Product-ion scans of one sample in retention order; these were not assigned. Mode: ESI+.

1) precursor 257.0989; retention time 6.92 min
Peak m/z | rel_int [%]
---: | ---:
74.9307 | 99
74.9754 | 3
88.0427 | 34
88.0743 | 100
88.9475 | 27
90.0779 | 31
112.0981 | 15
113.9731 | 68
134.0962 | 58
134.1392 | 3
141.9866 | 45
150.0529 | 40
166.0064 | 47
169.0456 | 22
173.0380 | 29
173.0625 | 8
179.9001 | 24
179.9353 | 5
198.9269 | 47
199.1091 | 11
199.1946 | 17
200.9271 | 51
200.9761 | 6
202.1051 | 75
214.1460 | 18
241.8773 | 15

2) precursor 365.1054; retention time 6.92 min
Peak m/z | rel_int [%]
---: | ---:
136.0621 | 67
140.9328 | 38
140.9450 | 26
220.8705 | 43
231.0836 | 100
232.9255 | 31
258.1104 | 92
262.9205 | 54
270.8141 | 48
270.8433 | 8
290.8246 | 44
305.7961 | 54
306.2551 | 20
318.9755 | 5
365.1012 | 73

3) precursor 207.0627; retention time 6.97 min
Peak m/z | rel_int [%]
---: | ---:
82.9777 | 22
83.0123 | 6
83.9755 | 46
83.9981 | 5
96.9354 | 19
125.0067 | 9
133.8856 | 70
133.9086 | 10
133.9370 | 4
143.0383 | 18
149.9057 | 40
149.9579 | 2
150.1689 | 2
169.0177 | 100
169.0707 | 4
169.1455 | 4
188.9075 | 10

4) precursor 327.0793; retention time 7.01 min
Peak m/z | rel_int [%]
---: | ---:
70.0619 | 5
136.0659 | 2
175.0332 | 100
175.0783 | 3
175.9996 | 2
185.8343 | 3
198.9134 | 10
225.1054 | 7
230.7431 | 4
264.8848 | 8
290.9270 | 3

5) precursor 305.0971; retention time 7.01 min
Peak m/z | rel_int [%]
---: | ---:
84.9828 | 3
90.0101 | 4
90.9786 | 29
91.0168 | 2
97.0131 | 13
97.9685 | 10
137.0076 | 16
137.0293 | 5
169.0183 | 18
175.0339 | 100
176.0359 | 8
176.1750 | 3
177.0372 | 3
197.8493 | 13
199.0036 | 4
246.7339 | 3

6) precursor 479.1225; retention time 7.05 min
Peak m/z | rel_int [%]
---: | ---:
105.0562 | 30
175.0339 | 100
175.0887 | 3
184.9917 | 3
243.8236 | 8
243.8577 | 2
261.0704 | 7
261.9566 | 5
269.9686 | 10
284.9998 | 7
310.8503 | 5
313.8574 | 3
313.9005 | 4
313.9614 | 5
318.0750 | 3
320.7673 | 4
326.0661 | 6
327.0771 | 81
327.2504 | 4
327.2677 | 4
328.0797 | 37
328.2065 | 3
328.9818 | 5
333.0519 | 4
333.9153 | 5
347.0952 | 4
348.9774 | 3
350.9458 | 5
352.7244 | 5
377.4190 | 32
384.2596 | 5
395.8175 | 9
397.1283 | 12
426.9007 | 9
435.7623 | 12
445.9705 | 9

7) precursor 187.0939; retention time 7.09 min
Peak m/z | rel_int [%]
---: | ---:
60.9370 | 42
79.0557 | 82
79.0899 | 5
96.9730 | 38
100.9572 | 100
101.0081 | 6
130.0626 | 36
146.0561 | 46
146.1103 | 4
187.0921 | 53

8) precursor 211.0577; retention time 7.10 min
Peak m/z | rel_int [%]
---: | ---:
70.9571 | 24
77.0395 | 74
77.0775 | 4
85.9445 | 41
93.9269 | 14
96.9585 | 85
96.9854 | 10
98.9743 | 98
110.0049 | 18
110.9988 | 10
122.9658 | 49
137.9954 | 29
156.0889 | 78
156.1409 | 4
165.0938 | 12
190.0308 | 84
190.0824 | 3
190.1040 | 4
193.0016 | 100
193.0425 | 10
193.0720 | 4

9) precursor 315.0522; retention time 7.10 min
Peak m/z | rel_int [%]
---: | ---:
65.0267 | 9
67.0880 | 8
79.1110 | 4
113.0596 | 100
117.9321 | 21
140.8922 | 25
148.0476 | 4
152.0747 | 39
163.1702 | 3
170.8922 | 9
175.0331 | 33
199.0419 | 26
205.0668 | 38
225.0218 | 34
227.0714 | 16
269.0445 | 22
275.7786 | 20
298.1330 | 7

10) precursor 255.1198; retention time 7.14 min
Peak m/z | rel_int [%]
---: | ---:
88.0384 | 100
88.0650 | 9
88.0892 | 5
91.0557 | 33
97.9802 | 44
98.0089 | 2
109.9805 | 23
111.9957 | 35
123.8926 | 4
139.9912 | 96
140.0228 | 6
140.0391 | 4
140.9157 | 76
152.9658 | 24
155.9948 | 11
191.0674 | 33
213.0291 | 30
213.0471 | 10
219.9285 | 30

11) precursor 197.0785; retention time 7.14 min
Peak m/z | rel_int [%]
---: | ---:
67.9348 | 33
70.0185 | 71
72.0433 | 21
72.9371 | 45
72.9617 | 3
77.0354 | 8
92.9667 | 33
96.9601 | 28
107.0358 | 61
107.0648 | 6
107.0800 | 3
107.9884 | 38
109.1017 | 50
111.0430 | 13
117.9350 | 100
122.9457 | 70
146.8601 | 44
152.9991 | 20
153.0237 | 4
154.0523 | 8
169.0141 | 44
178.8849 | 26

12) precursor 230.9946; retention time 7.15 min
Peak m/z | rel_int [%]
---: | ---:
84.9587 | 100
85.0020 | 2
113.0589 | 68
113.0954 | 10
113.1168 | 2
113.1463 | 8
123.9782 | 29
129.0122 | 11
133.1632 | 13
146.9183 | 38
147.9232 | 50
173.0009 | 41
173.0390 | 60
173.9051 | 16
186.1439 | 18
195.9720 | 9
196.0690 | 16
214.1324 | 26

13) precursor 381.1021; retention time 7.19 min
Peak m/z | rel_int [%]
---: | ---:
120.0421 | 100
120.0845 | 5
188.0623 | 18
188.0994 | 3
193.1047 | 53
196.1231 | 4
227.0215 | 45
246.9094 | 68
246.9413 | 6
253.9312 | 41
253.9615 | 6
261.0388 | 69
261.0766 | 6
316.9018 | 41
347.8778 | 10
381.0994 | 65

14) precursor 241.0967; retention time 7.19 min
Peak m/z | rel_int [%]
---: | ---:
67.0531 | 31
107.0834 | 65
113.9635 | 20
120.9749 | 32
122.9878 | 3
123.9830 | 50
137.9636 | 12
138.0088 | 4
155.0267 | 58
155.0793 | 3
157.0372 | 2
157.0873 | 4
167.9196 | 100
167.9736 | 7
177.1062 | 39
186.1682 | 19
192.9236 | 47
202.9855 | 39
203.0317 | 3
223.0954 | 83
223.1699 | 3

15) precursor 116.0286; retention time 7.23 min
Peak m/z | rel_int [%]
---: | ---:
60.9849 | 50
69.9380 | 38
70.0087 | 10
70.0621 | 44
72.0805 | 69
73.9889 | 82
75.0010 | 48
76.9272 | 100
76.9502 | 9
76.9615 | 5
85.1118 | 4

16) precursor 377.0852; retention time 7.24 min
Peak m/z | rel_int [%]
---: | ---:
132.9861 | 33
167.9706 | 31
167.9972 | 5
185.2380 | 18
220.8579 | 42
240.9923 | 14
265.0931 | 50
265.1700 | 2
277.1220 | 64
277.2180 | 3
291.0023 | 68
291.0748 | 4
292.0673 | 5
297.1503 | 58
297.1890 | 10
300.9413 | 34
318.0650 | 47
358.8284 | 16
358.8931 | 3
360.9422 | 41
361.0384 | 3
366.7315 | 55
377.0828 | 100

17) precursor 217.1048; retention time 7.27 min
Peak m/z | rel_int [%]
---: | ---:
84.9584 | 44
96.9603 | 43
96.9816 | 4
99.0807 | 50
99.1080 | 4
113.9105 | 14
126.9483 | 100
126.9818 | 10
135.9071 | 55
135.9307 | 9
140.9372 | 74
157.8997 | 60
157.9266 | 12
160.1900 | 8
163.0298 | 25
167.0696 | 23
180.9448 | 18

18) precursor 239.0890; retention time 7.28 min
Peak m/z | rel_int [%]
---: | ---:
71.0905 | 12
72.9376 | 100
72.9736 | 2
72.9850 | 2
122.9675 | 30
123.0169 | 19
123.0534 | 2
130.0274 | 35
135.8698 | 23
135.8931 | 45
138.0208 | 2
152.9031 | 18
152.9994 | 15
170.8649 | 27
173.0379 | 14
213.8826 | 18
219.0206 | 4

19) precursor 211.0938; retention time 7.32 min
Peak m/z | rel_int [%]
---: | ---:
78.9209 | 10
92.9668 | 42
93.9744 | 100
94.0014 | 9
94.0237 | 4
96.9599 | 51
103.9100 | 40
113.9623 | 50
140.9568 | 33
140.9701 | 16
196.1519 | 23

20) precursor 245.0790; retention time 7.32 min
Peak m/z | rel_int [%]
---: | ---:
69.0715 | 22
88.0739 | 52
102.0878 | 8
139.9924 | 43
140.0185 | 10
140.9835 | 33
141.8704 | 40
157.8936 | 7
158.1837 | 22
161.9169 | 45
188.0119 | 24
201.1009 | 58
206.9118 | 100
206.9668 | 7

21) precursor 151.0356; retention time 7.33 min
Peak m/z | rel_int [%]
---: | ---:
66.0184 | 18
66.0887 | 5
68.9815 | 100
69.0184 | 7
69.9822 | 14
70.9581 | 13
71.0077 | 6
71.0171 | 3
100.8613 | 2
107.0709 | 27

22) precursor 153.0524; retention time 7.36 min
Peak m/z | rel_int [%]
---: | ---:
63.0013 | 94
63.0363 | 3
66.0325 | 40
67.9348 | 41
68.0233 | 100
69.9969 | 9
70.9805 | 54
95.0587 | 86
95.1073 | 10
104.9567 | 48
107.9848 | 8
124.9649 | 26

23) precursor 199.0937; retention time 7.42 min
Peak m/z | rel_int [%]
---: | ---:
62.0589 | 22
62.0685 | 8
62.0881 | 5
88.0772 | 13
95.0479 | 19
96.9605 | 82
97.0024 | 7
97.0168 | 3
102.0896 | 100
102.1295 | 5
113.9627 | 87
114.0076 | 3
118.9207 | 46
118.9784 | 3
123.1158 | 12
132.1025 | 25
187.1068 | 4

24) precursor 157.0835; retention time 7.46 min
Peak m/z | rel_int [%]
---: | ---:
60.9857 | 14
69.9824 | 10
70.0649 | 28
70.9576 | 43
70.9813 | 5
72.9371 | 100
72.9868 | 60
74.9304 | 38
74.9784 | 2
88.9799 | 9
93.0562 | 40
93.0786 | 5
96.9608 | 65
98.0028 | 9
113.9633 | 49
115.0526 | 10
116.0575 | 30
116.1037 | 2
116.9770 | 60
117.0351 | 2
117.0560 | 68
122.9512 | 50
123.0065 | 3
130.0629 | 26
132.0796 | 78
132.1296 | 2
133.0843 | 43
133.1349 | 4
133.1447 | 2
141.0505 | 64
142.0637 | 8

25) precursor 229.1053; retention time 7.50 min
Peak m/z | rel_int [%]
---: | ---:
84.0806 | 100
84.1190 | 4
111.9102 | 46
112.8978 | 42
112.9242 | 5
129.9678 | 11
161.8806 | 26
173.1523 | 10
203.8556 | 7
218.8354 | 5

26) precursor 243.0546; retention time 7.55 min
Peak m/z | rel_int [%]
---: | ---:
76.9294 | 30
84.0807 | 78
84.1185 | 4
84.9594 | 100
84.9924 | 6
102.0911 | 38
140.1057 | 64
140.1665 | 2
154.9759 | 24
154.9903 | 13
156.0091 | 29
156.0417 | 6
156.1860 | 6
164.8704 | 3
168.9816 | 14
169.0492 | 23
169.0971 | 48
169.1499 | 3
181.0536 | 40
181.1208 | 65
181.1728 | 4
240.0521 | 13

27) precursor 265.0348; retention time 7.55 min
Peak m/z | rel_int [%]
---: | ---:
71.0481 | 100
71.0722 | 10
71.0898 | 3
132.1175 | 4
144.1010 | 28
184.8872 | 80
184.9449 | 7
194.9360 | 2
250.1275 | 20
256.8361 | 5

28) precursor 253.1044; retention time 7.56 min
Peak m/z | rel_int [%]
---: | ---:
70.0653 | 38
70.1018 | 3
97.0265 | 49
108.0796 | 45
127.0763 | 100
127.1195 | 7
195.0607 | 25
197.0779 | 58
197.1143 | 4
203.1103 | 55
210.0802 | 75
210.1107 | 38
215.0250 | 41
222.0814 | 34
223.0915 | 36
239.2977 | 3

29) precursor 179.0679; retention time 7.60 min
Peak m/z | rel_int [%]
---: | ---:
79.9518 | 41
79.9824 | 2
84.9575 | 47
84.9976 | 3
94.9716 | 12
95.9731 | 100
96.0121 | 2
96.9705 | 18
98.9356 | 40
120.9527 | 38
120.9748 | 6
122.9472 | 31
127.0536 | 18
130.0635 | 11
138.9633 | 32
139.1462 | 3
139.9239 | 25

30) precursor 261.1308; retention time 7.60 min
Peak m/z | rel_int [%]
---: | ---:
84.9596 | 100
85.0084 | 5
102.9015 | 9
123.0788 | 25
136.9280 | 21
156.1105 | 44
176.0088 | 53
176.0550 | 6
194.9826 | 11
204.8524 | 36
204.8914 | 4
215.8260 | 29
226.8214 | 38
261.1286 | 51

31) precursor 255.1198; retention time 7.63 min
Peak m/z | rel_int [%]
---: | ---:
80.9466 | 64
80.9640 | 10
80.9835 | 4
85.0197 | 16
123.0399 | 54
123.0617 | 8
148.1182 | 8
154.0850 | 100
167.9946 | 67
168.0321 | 5
171.0229 | 12
173.8673 | 58
183.0619 | 91
190.7908 | 14
200.9134 | 6
216.9402 | 41
216.9547 | 21
220.0947 | 32
226.0140 | 22
237.1035 | 85
237.1558 | 41
238.1157 | 100
238.1902 | 7
238.9194 | 59
255.1161 | 85

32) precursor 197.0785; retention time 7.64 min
Peak m/z | rel_int [%]
---: | ---:
81.0432 | 27
85.9617 | 49
87.9605 | 78
94.9649 | 36
96.9590 | 56
96.9833 | 7
103.0115 | 29
103.1346 | 7
108.9858 | 18
109.9688 | 61
113.9608 | 4
123.9776 | 7
125.9728 | 48
127.9778 | 29
138.9189 | 59
167.0182 | 100
167.0710 | 6

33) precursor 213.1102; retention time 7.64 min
Peak m/z | rel_int [%]
---: | ---:
76.0207 | 100
76.0561 | 5
76.0848 | 3
92.9661 | 61
93.0042 | 4
97.0646 | 20
129.9407 | 11
131.9074 | 46
131.9340 | 5
136.9326 | 42
137.0640 | 52
156.9520 | 65
156.9989 | 6
157.0241 | 5
166.9543 | 42
166.9875 | 3
198.9287 | 11

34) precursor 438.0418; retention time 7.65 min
Peak m/z | rel_int [%]
---: | ---:
71.0664 | 58
71.0962 | 4
86.0606 | 24
135.8752 | 3
140.0107 | 15
167.0658 | 19
196.2180 | 3
196.8005 | 5
227.0415 | 26
235.0144 | 15
237.1304 | 19
239.0717 | 23
264.1456 | 14
273.2470 | 5
296.0840 | 27
297.0727 | 26
308.9952 | 33
309.0445 | 3
311.2511 | 5
344.8303 | 11
345.0630 | 5
359.0582 | 5
361.0379 | 100
361.1119 | 6
361.7612 | 22
362.0351 | 27
377.0145 | 5
377.0354 | 3
393.0180 | 21
393.0846 | 2
420.8438 | 4
421.6852 | 5
422.4765 | 9
425.2126 | 3

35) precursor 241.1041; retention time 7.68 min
Peak m/z | rel_int [%]
---: | ---:
69.0323 | 51
69.0570 | 3
70.9583 | 69
70.9901 | 3
71.0077 | 2
74.9302 | 11
74.9363 | 7
94.1192 | 7
99.9342 | 73
99.9570 | 11
99.9913 | 3
107.0599 | 9
113.9611 | 35
115.0121 | 35
115.0598 | 2
115.0676 | 2
135.0822 | 10
135.0989 | 3
137.0546 | 47
138.0883 | 12
139.0751 | 32
173.2046 | 3
183.0831 | 51
195.0968 | 15
196.9165 | 26
199.0817 | 8
224.9985 | 21
241.1013 | 100

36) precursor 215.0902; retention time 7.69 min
Peak m/z | rel_int [%]
---: | ---:
68.9337 | 75
68.9637 | 4
84.0433 | 47
84.9594 | 90
85.0004 | 7
90.9752 | 67
91.0100 | 5
95.9645 | 9
96.9602 | 100
96.9828 | 14
97.0014 | 5
97.0299 | 2
113.0165 | 23
132.0329 | 35
180.9221 | 55
180.9822 | 3
198.9702 | 26
215.0896 | 7

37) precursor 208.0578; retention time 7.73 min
Peak m/z | rel_int [%]
---: | ---:
82.9531 | 42
85.0099 | 52
85.0566 | 2
94.0650 | 51
96.9736 | 34
105.0680 | 73
106.0270 | 10
124.9684 | 61
124.9981 | 12
125.0204 | 27
145.0506 | 13
149.9069 | 57
153.0525 | 100
153.0867 | 12
153.1142 | 3
164.1415 | 6
169.0721 | 10

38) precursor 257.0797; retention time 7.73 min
Peak m/z | rel_int [%]
---: | ---:
71.0107 | 14
84.9593 | 54
160.9655 | 6
168.0987 | 53
168.1686 | 3
171.0636 | 65
198.9295 | 64
198.9982 | 4
200.0899 | 100
200.1382 | 10
200.9259 | 44
200.9761 | 5
226.9756 | 14
242.0881 | 26

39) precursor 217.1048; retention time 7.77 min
Peak m/z | rel_int [%]
---: | ---:
62.9811 | 49
82.0704 | 8
82.0786 | 5
84.0452 | 100
84.0839 | 4
84.9584 | 44
99.9612 | 28
99.9899 | 2
101.0584 | 19
111.8891 | 31
123.0799 | 51
123.1023 | 11
123.1340 | 4
125.8948 | 10
146.8584 | 16
149.9480 | 3
155.0732 | 2
155.9653 | 22
161.0181 | 4
161.0585 | 35
173.9506 | 6
176.8479 | 22
198.9289 | 23
201.1391 | 21
202.1226 | 31
206.0726 | 7
217.1047 | 46

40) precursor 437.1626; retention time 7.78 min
Peak m/z | rel_int [%]
---: | ---:
80.9453 | 21
151.0423 | 6
184.0012 | 5
186.0841 | 4
188.0621 | 5
197.0903 | 19
199.0305 | 6
217.0019 | 3
232.9995 | 11
233.1645 | 2
233.2708 | 3
275.0327 | 3
275.1079 | 59
275.1757 | 1
276.0085 | 4
278.0629 | 13
279.0656 | 9
308.9934 | 6
309.0438 | 1
318.7196 | 10
328.1007 | 2
328.1242 | 1
329.0854 | 9
336.1525 | 2
336.2531 | 2
344.1150 | 1
355.0903 | 6
364.0436 | 2
365.8611 | 2
388.9268 | 15
398.0822 | 2
419.8430 | 5
437.1627 | 100

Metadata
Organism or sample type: Homo sapiens
MS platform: 6540 Q-TOF LC/MS
Preparation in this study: Intracellular metabolites extracted with cold acetonitrile/water and methanol:ACN:water; HSS T3 C18 reversed-phase UPLC, Agilent 6540 Q-TOF, positive mode, data-dependent MS/MS.
Material: MAIT cells (CD161+ TCR Va7.2+), intracellular extract
Treatment: IL-12/IL-18 plus anti-CD3/CD28
Time: 16 h
Study: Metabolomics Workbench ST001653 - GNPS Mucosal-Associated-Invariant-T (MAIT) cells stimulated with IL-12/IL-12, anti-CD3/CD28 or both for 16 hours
